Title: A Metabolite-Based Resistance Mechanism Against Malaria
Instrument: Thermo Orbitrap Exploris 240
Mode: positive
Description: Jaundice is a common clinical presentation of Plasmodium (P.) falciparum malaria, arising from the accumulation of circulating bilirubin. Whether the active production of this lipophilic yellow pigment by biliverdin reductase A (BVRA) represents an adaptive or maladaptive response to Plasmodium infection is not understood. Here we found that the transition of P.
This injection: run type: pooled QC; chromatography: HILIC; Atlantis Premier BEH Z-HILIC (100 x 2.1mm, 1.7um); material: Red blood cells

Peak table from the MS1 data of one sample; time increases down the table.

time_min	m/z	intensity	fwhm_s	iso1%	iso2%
17.41	889.1155	2.1e5	7	-	-
17.41	857.1683	1.9e5	9	-	-
17.41	845.9411	1.7e5	10	-	-
17.41	886.7033	1.6e5	7	-	-
17.41	756.2986	1.5e5	6	-	-
17.41	846.8289	1.4e5	6	-	-
17.41	882.5774	9.6e4	7	-	-
17.41	857.8692	8.6e4	10	-	-
17.42	844.8861	3.4e5	4	-	-
17.42	721.0963	1.6e5	6	-	-
17.42	797.9483	1.5e5	5	-	-
17.42	755.1501	1.2e5	4	-	-
17.44	88.0755	3.3e5	44	-	-
17.46	840.1094	2.2e5	10	-	-
17.46	795.8934	1.6e5	6	-	-
17.46	797.8957	1.1e5	10	-	-
17.46	894.7002	1.1e5	6	-	-
17.46	888.4099	8.4e4	7	-	-
17.46	885.3506	7.8e4	6	-	-
17.47	798.1576	2.6e5	4	-	-
17.47	758.4001	2.5e5	4	-	-
17.47	846.8851	1.4e5	8	-	-
17.47	802.6829	1.1e5	8	-	-
17.49	799.7387	1.1e5	4	-	-
17.49	79.0211	7.4e4	30	-	-
17.50	156.1494	8.3e4	19	-	-
17.52	113.1072	5.7e5	26	-	-
17.52	116.1069	1.4e5	24	-	-
17.52	896.2893	1.3e5	13	-	-
17.52	374.3010	8.5e4	46	-	-
17.53	182.1650	1.3e5	23	-	-
17.53	143.1542	1.2e5	19	-	-
17.53	157.1333	1.2e5	85	-	-
17.53	117.1385	7.8e4	18	-	-
17.55	144.1382	7.2e4	17	-	-
17.56	115.1228	6.2e5	18	-	-
17.56	102.1275	3.6e5	60	-	-
17.56	167.1541	1.8e5	24	-	-
17.56	114.0911	1.5e5	96	-	-
17.58	72.0807	2.9e5	27	-	-
17.58	139.1228	2.4e5	26	9	-
17.59	184.1806	2.3e5	23	13	-
17.62	194.1174	2.8e5	10	-	-
17.86	111.0915	4.8e5	8	-	-
17.86	113.1072	3.5e5	8	-	-
17.86	74.0977	7.9e4	10	-	-
17.87	171.1490	2.4e5	23	-	-
17.90	194.1173	2.4e5	7	-	-
18.00	113.1071	3.7e5	8	-	-
18.01	194.1173	2.2e5	8	-	-
18.07	113.1071	3.7e5	5	-	-
18.15	113.1071	3.8e5	15	-	-
18.27	111.0915	5.6e5	24	-	-
18.66	194.1172	1.4e5	21	-	-
18.98	194.1172	1.4e5	9	-	-
19.07	194.1172	1.4e5	6	-	-
19.12	60.0443	3.9e5	39	-	-
19.17	194.1172	1.4e5	6	-	-
19.29	194.1172	1.6e5	7	-	-
19.35	194.1172	1.5e5	16	-	-
19.44	60.0443	4.4e5	26	-	-
19.75	194.1172	1.7e5	8	-	-
